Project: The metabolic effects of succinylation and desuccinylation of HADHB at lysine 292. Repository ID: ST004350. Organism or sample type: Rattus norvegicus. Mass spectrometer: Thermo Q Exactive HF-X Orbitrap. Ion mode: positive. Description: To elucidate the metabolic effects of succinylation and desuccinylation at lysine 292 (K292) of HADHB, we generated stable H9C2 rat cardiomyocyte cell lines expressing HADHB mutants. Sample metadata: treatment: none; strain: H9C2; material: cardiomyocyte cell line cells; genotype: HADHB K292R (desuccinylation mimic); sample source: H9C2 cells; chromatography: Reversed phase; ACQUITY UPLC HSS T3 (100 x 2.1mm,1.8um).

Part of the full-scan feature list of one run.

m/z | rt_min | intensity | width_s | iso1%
728.517 | 7.07 | 1.8e6 | 8 | -
890.680 | 7.07 | 1.7e6 | 6 | -
105.043 | 7.07 | 1.6e6 | 7 | -
199.001 | 7.07 | 1.6e6 | 6 | -
87.045 | 7.07 | 1.6e6 | 38 | -
79.990 | 7.07 | 1.6e6 | 2 | -
818.598 | 7.07 | 1.4e6 | 6 | -
84.508 | 7.07 | 1.0e6 | 7 | -
675.671 | 7.08 | 3.6e6 | 3 | 37
781.559 | 7.08 | 3.3e6 | 5 | -
692.524 | 7.08 | 3.2e6 | 6 | -
755.537 | 7.08 | 2.6e6 | 10 | -
102.092 | 7.08 | 2.5e6 | 18 | -
795.600 | 7.08 | 2.4e6 | 4 | -
284.295 | 7.08 | 1.4e6 | 5 | -
174.149 | 7.08 | 9.8e5 | 8 | -
362.306 | 7.08 | 7.9e5 | 4 | -
87.174 | 7.08 | 6.5e5 | 8 | -
765.557 | 7.09 | 1.2e6 | 7 | -
846.655 | 7.09 | 1.0e6 | 5 | -
221.186 | 7.09 | 9.9e5 | 9 | -
408.389 | 7.09 | 8.8e5 | 10 | -
508.379 | 7.11 | 1.2e6 | 7 | -
850.610 | 7.12 | 2.4e6 | 4 | 50
702.552 | 7.13 | 1.3e6 | 4 | -
783.489 | 7.13 | 7.7e5 | 7 | -
763.557 | 7.15 | 3.5e6 | 4 | -
992.747 | 7.15 | 2.7e6 | 8 | 59
88.113 | 7.15 | 1.2e6 | 25 | -
136.940 | 7.15 | 7.3e5 | 11 | -
445.277 | 7.15 | 6.5e5 | 4 | -
679.457 | 7.16 | 2.7e6 | 6 | 44
695.431 | 7.16 | 2.1e6 | 4 | 40
781.548 | 7.16 | 1.8e6 | 5 | -
104.099 | 7.16 | 1.3e6 | 11 | -
739.458 | 7.16 | 1.2e6 | 4 | -
157.616 | 7.16 | 5.1e5 | 3 | -
200.996 | 7.16 | 4.7e5 | 5 | -
591.407 | 7.17 | 7.0e6 | 4 | 35
635.432 | 7.17 | 5.5e6 | 4 | 36
651.411 | 7.17 | 3.9e6 | 4 | 38
658.509 | 7.17 | 7.7e5 | 4 | -
415.303 | 7.17 | 7.1e5 | 3 | -
482.324 | 7.17 | 6.1e5 | 5 | -
454.375 | 7.18 | 6.7e6 | 7 | 23
948.717 | 7.18 | 5.9e6 | 6 | 61
322.295 | 7.18 | 5.9e6 | 3 | -
547.378 | 7.18 | 5.7e6 | 4 | 31
342.337 | 7.18 | 5.0e6 | 27 | -
607.381 | 7.18 | 4.7e6 | 4 | 36
410.347 | 7.18 | 3.4e6 | 7 | 29
563.359 | 7.18 | 2.8e6 | 5 | 28
305.268 | 7.18 | 2.7e6 | 3 | -
678.471 | 7.18 | 2.4e6 | 3 | -
366.318 | 7.18 | 2.3e6 | 4 | -
503.352 | 7.18 | 1.9e6 | 3 | -
327.249 | 7.18 | 1.8e6 | 3 | -
349.295 | 7.18 | 1.5e6 | 3 | -
417.378 | 7.18 | 1.2e6 | 11 | -
104.101 | 7.18 | 1.0e6 | 8 | -
459.328 | 7.18 | 1.0e6 | 5 | -
343.225 | 7.18 | 8.2e5 | 3 | -
314.305 | 7.18 | 7.3e5 | 19 | -
341.326 | 7.18 | 5.2e5 | 11 | -
136.112 | 7.18 | 5.2e5 | 11 | -
634.454 | 7.20 | 3.1e6 | 4 | -
358.369 | 7.20 | 1.2e6 | 21 | 27
524.370 | 7.20 | 9.1e5 | 6 | -
637.390 | 7.20 | 5.5e5 | 7 | -
904.699 | 7.21 | 2.2e6 | 8 | 62
129.139 | 7.21 | 1.4e6 | 101 | -
953.675 | 7.21 | 9.1e5 | 5 | -
502.372 | 7.21 | 7.5e5 | 3 | -
969.650 | 7.21 | 4.9e5 | 4 | -
639.407 | 7.21 | 4.2e5 | 3 | -
485.288 | 7.22 | 4.6e6 | 4 | 27
502.318 | 7.22 | 3.6e6 | 4 | 30
523.248 | 7.22 | 2.7e6 | 5 | -
530.349 | 7.22 | 2.7e6 | 4 | 35
887.649 | 7.22 | 1.3e6 | 4 | 63
150.103 | 7.22 | 1.3e6 | 4 | -
542.348 | 7.22 | 4.0e5 | 3 | -
588.387 | 7.23 | 3.1e6 | 5 | 41
630.400 | 7.23 | 7.3e5 | 5 | -
336.311 | 7.25 | 4.0e6 | 8 | 18
860.670 | 7.25 | 5.6e5 | 6 | -
491.346 | 7.25 | 5.1e5 | 7 | -
482.369 | 7.27 | 4.4e5 | 5 | -
729.585 | 7.27 | 4.0e5 | 7 | -
836.605 | 7.28 | 5.0e5 | 5 | -
438.343 | 7.28 | 4.7e5 | 3 | -
908.654 | 7.30 | 9.4e5 | 4 | 71
861.673 | 7.30 | 4.9e5 | 8 | -
83.061 | 7.31 | 5.8e6 | 3 | -
338.343 | 7.31 | 5.7e6 | 3 | -
98.072 | 7.31 | 3.3e6 | 3 | -
284.296 | 7.31 | 3.2e6 | 3 | -
150.103 | 7.31 | 2.5e6 | 3 | -
88.076 | 7.31 | 2.3e6 | 3 | -
85.077 | 7.31 | 2.3e6 | 8 | -
